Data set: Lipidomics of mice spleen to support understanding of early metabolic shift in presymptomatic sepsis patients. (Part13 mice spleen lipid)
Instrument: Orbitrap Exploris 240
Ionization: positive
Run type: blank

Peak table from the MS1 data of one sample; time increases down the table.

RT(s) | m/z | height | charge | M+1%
306 | 850.177 | 1.6e5 | 1 | 78
307 | 566.213 | 9.0e5 | 1 | 50
308 | 972.164 | 7.0e5 | 1 | 92
308 | 822.146 | 6.1e5 | 1 | 78
308 | 1028.227 | 2.3e5 | 1 | 98
308 | 852.232 | 1.4e5 | 1 | 83
310 | 595.137 | 6.2e5 | 1 | 54
310 | 672.221 | 1.9e5 | - | -
310 | 728.284 | 1.6e5 | 1 | 59
310 | 700.253 | 3.9e5 | 1 | 60
310 | 577.217 | 2.1e5 | 1 | 49
310 | 611.365 | 1.8e5 | - | -
310 | 673.220 | 1.5e5 | 1 | 62
311 | 535.170 | 1.4e6 | 1 | 50
311 | 552.197 | 7.6e5 | 1 | 46
311 | 684.454 | 2.5e5 | 1 | 54
312 | 366.373 | 4.0e5 | 1 | 26
312 | 517.160 | 2.4e5 | 1 | 48
313 | 926.249 | 1.0e6 | 1 | 74
316 | 645.475 | 2.0e5 | 2 | 85
317 | 714.214 | 4.4e5 | 1 | 57
317 | 707.112 | 4.1e5 | 1 | 54
317 | 728.230 | 2.1e5 | 1 | 64
318 | 1036.255 | 2.1e5 | 1 | 73
318 | 1026.226 | 1.9e5 | 1 | 87
318 | 690.269 | 1.7e5 | - | -
318 | 668.177 | 1.7e5 | - | -
318 | 738.304 | 1.6e5 | 1 | 71
318 | 1007.300 | 2.9e5 | 1 | 81
318 | 934.031 | 1.8e5 | - | -
318 | 727.145 | 1.5e5 | 1 | 70
319 | 745.154 | 8.4e5 | - | -
319 | 706.210 | 2.5e5 | - | -
319 | 829.106 | 1.6e5 | - | -
319 | 452.395 | 1.4e5 | - | -
320 | 818.241 | 2.0e6 | 1 | 80
320 | 673.168 | 6.6e5 | 1 | 64
320 | 746.154 | 6.6e5 | - | -
320 | 776.195 | 5.2e5 | - | -
320 | 788.196 | 4.5e5 | - | -
320 | 789.197 | 3.8e5 | - | -
320 | 730.245 | 2.4e5 | - | -
320 | 667.177 | 2.4e5 | - | -
320 | 764.270 | 2.1e5 | - | -
320 | 822.146 | 1.5e5 | - | -
320 | 834.220 | 1.5e5 | 1 | 69
320 | 676.162 | 1.5e5 | - | -
320 | 747.153 | 6.1e5 | 1 | 55
320 | 1028.224 | 2.8e5 | 1 | 57
320 | 823.148 | 1.4e5 | 1 | 78
321 | 462.147 | 1.8e6 | 1 | 32
321 | 446.121 | 4.8e5 | - | -
321 | 788.107 | 2.3e5 | 1 | 42
322 | 914.348 | 1.5e5 | - | -
323 | 640.232 | 1.4e5 | - | -
325 | 447.118 | 3.0e5 | - | -
325 | 357.067 | 2.6e5 | - | -
325 | 344.228 | 2.2e5 | - | -
325 | 854.211 | 2.1e5 | - | -
325 | 572.437 | 1.5e5 | - | -
325 | 927.250 | 5.8e5 | - | -
325 | 728.304 | 5.5e5 | - | -
325 | 359.029 | 1.9e5 | - | -
326 | 445.120 | 1.4e6 | - | -
326 | 426.431 | 7.0e5 | 1 | 27
326 | 928.249 | 6.0e5 | 1 | 56
326 | 299.062 | 5.4e5 | - | -
326 | 926.250 | 5.1e5 | - | -
326 | 933.127 | 3.9e5 | 1 | 82
326 | 389.397 | 3.1e5 | - | -
326 | 746.260 | 3.1e5 | - | -
326 | 283.175 | 3.1e5 | - | -
326 | 701.526 | 2.7e5 | - | -
326 | 476.306 | 2.5e5 | - | -
326 | 512.416 | 2.4e5 | - | -
326 | 350.892 | 2.4e5 | - | -
326 | 429.089 | 2.3e5 | - | -
326 | 300.061 | 2.2e5 | - | -
326 | 484.384 | 2.1e5 | - | -
326 | 655.221 | 2.0e5 | - | -
326 | 499.313 | 1.9e5 | - | -
326 | 533.280 | 1.4e5 | - | -
327 | 712.292 | 1.7e6 | 1 | 54
327 | 691.172 | 1.3e6 | 1 | 57
327 | 684.454 | 1.3e6 | 1 | 44
327 | 940.229 | 1.1e6 | 1 | 92
327 | 671.183 | 1.0e6 | 1 | 64
327 | 203.086 | 8.4e5 | - | -
327 | 577.126 | 7.5e5 | 1 | 55
327 | 697.253 | 7.1e5 | - | -
327 | 684.257 | 4.8e5 | 1 | 49
327 | 954.244 | 4.7e5 | 1 | 86
327 | 554.175 | 4.3e5 | - | -
327 | 745.262 | 3.9e5 | - | -
327 | 610.184 | 3.6e5 | 1 | 55
327 | 804.266 | 3.5e5 | - | -
327 | 556.442 | 2.5e5 | - | -
327 | 819.281 | 2.3e5 | - | -
327 | 227.450 | 2.2e5 | - | -
327 | 225.043 | 2.2e5 | - | -
327 | 918.152 | 2.0e5 | - | -
327 | 285.010 | 2.0e5 | - | -
327 | 426.342 | 1.9e5 | - | -
327 | 628.386 | 1.8e5 | - | -
327 | 914.680 | 1.8e5 | - | -
327 | 564.358 | 1.7e5 | - | -
327 | 719.540 | 1.5e5 | - | -
327 | 797.161 | 1.5e5 | - | -
327 | 284.331 | 1.4e5 | - | -
327 | 308.026 | 1.4e5 | - | -
328 | 726.305 | 1.0e6 | 1 | 65
328 | 968.261 | 8.3e5 | 1 | 96
328 | 611.364 | 5.8e5 | 1 | 40
328 | 711.268 | 3.9e5 | - | -
328 | 729.303 | 3.1e5 | - | -
328 | 675.199 | 3.1e5 | 1 | 64
328 | 848.516 | 2.3e5 | - | -
328 | 274.274 | 2.3e5 | - | -
328 | 933.693 | 2.3e5 | - | -
328 | 268.978 | 2.2e5 | - | -
328 | 804.490 | 2.1e5 | - | -
328 | 705.029 | 1.8e5 | - | -
328 | 556.174 | 1.6e5 | - | -
328 | 350.254 | 1.5e5 | - | -
328 | 1001.270 | 3.4e5 | 1 | 84
329 | 224.128 | 8.7e5 | 1 | 24
329 | 805.266 | 3.1e5 | - | -
329 | 1000.267 | 2.9e5 | - | -
329 | 468.389 | 2.1e5 | - | -
329 | 820.278 | 1.9e5 | - | -
329 | 587.366 | 1.4e5 | - | -
329 | 716.229 | 2.2e6 | 1 | 65
329 | 214.918 | 2.5e5 | - | -
329 | 684.203 | 1.5e5 | - | -
330 | 419.314 | 2.3e5 | - | -
331 | 837.621 | 2.9e5 | - | -
333 | 706.211 | 1.5e5 | 1 | 29
333 | 1000.196 | 1.5e5 | - | -
333 | 972.164 | 3.9e5 | 1 | 82
333 | 730.245 | 1.9e5 | - | -
334 | 517.903 | 1.2e6 | 2 | 60
334 | 1028.226 | 2.7e5 | 1 | 71
334 | 743.194 | 1.7e5 | 1 | 43
334 | 788.197 | 1.6e5 | 1 | 70
334 | 1001.196 | 1.5e5 | 1 | 90
335 | 804.226 | 1.6e6 | 1 | 69
335 | 818.242 | 1.4e6 | 1 | 70
335 | 767.135 | 1.2e6 | 1 | 66
335 | 783.110 | 1.1e6 | 1 | 72
335 | 745.154 | 7.9e5 | 1 | 74
335 | 741.195 | 3.2e5 | - | -
335 | 1034.798 | 2.8e5 | 1 | 57
335 | 833.296 | 2.2e5 | - | -
335 | 727.143 | 1.9e5 | - | -
335 | 728.143 | 1.6e5 | 1 | 54
339 | 788.269 | 7.9e5 | 1 | 70
339 | 927.252 | 3.6e5 | 1 | 81
341 | 968.260 | 1.7e6 | 1 | 81
341 | 954.243 | 7.4e5 | 1 | 87
341 | 934.127 | 4.7e5 | 1 | 91
341 | 917.148 | 3.7e5 | 1 | 87
341 | 672.166 | 2.4e5 | 1 | 59
341 | 516.426 | 1.6e5 | - | -
342 | 877.160 | 4.5e5 | 1 | 89
342 | 1000.267 | 1.7e5 | 1 | 92
343 | 940.228 | 1.9e6 | 1 | 90
343 | 640.232 | 3.4e5 | 1 | 55
343 | 526.483 | 1.5e5 | - | -
343 | 933.127 | 5.3e5 | - | -
345 | 698.499 | 1.5e6 | 1 | 48
345 | 740.546 | 3.3e5 | 1 | 55
345 | 739.377 | 1.7e5 | - | -
345 | 754.562 | 2.1e6 | 1 | 53
345 | 726.530 | 7.0e5 | 1 | 48
345 | 671.157 | 2.7e5 | - | -
345 | 748.547 | 1.6e5 | - | -
345 | 892.542 | 1.5e5 | - | -
346 | 714.214 | 1.9e6 | 1 | 60
346 | 758.222 | 2.2e5 | - | -
346 | 791.211 | 1.8e5 | - | -
346 | 587.366 | 1.7e5 | - | -
346 | 521.328 | 1.4e5 | - | -
346 | 953.041 | 1.4e5 | - | -
346 | 728.231 | 4.0e5 | 1 | 65
346 | 670.157 | 2.9e5 | - | -
346 | 707.112 | 2.8e5 | 1 | 62
346 | 765.392 | 2.5e5 | - | -
346 | 834.294 | 1.9e5 | - | -
346 | 600.468 | 1.6e5 | - | -
346 | 227.451 | 1.4e5 | - | -
347 | 822.147 | 4.4e5 | 1 | 64
347 | 878.248 | 3.8e5 | 1 | 73
347 | 432.280 | 2.0e5 | - | -
347 | 772.564 | 1.4e5 | - | -
348 | 202.078 | 1.9e6 | 1 | 12
348 | 801.161 | 6.2e5 | 1 | 68
348 | 669.156 | 4.0e5 | - | -
348 | 857.129 | 3.5e5 | 1 | 86
348 | 841.154 | 2.4e5 | - | -
348 | 986.218 | 1.5e5 | 1 | 88
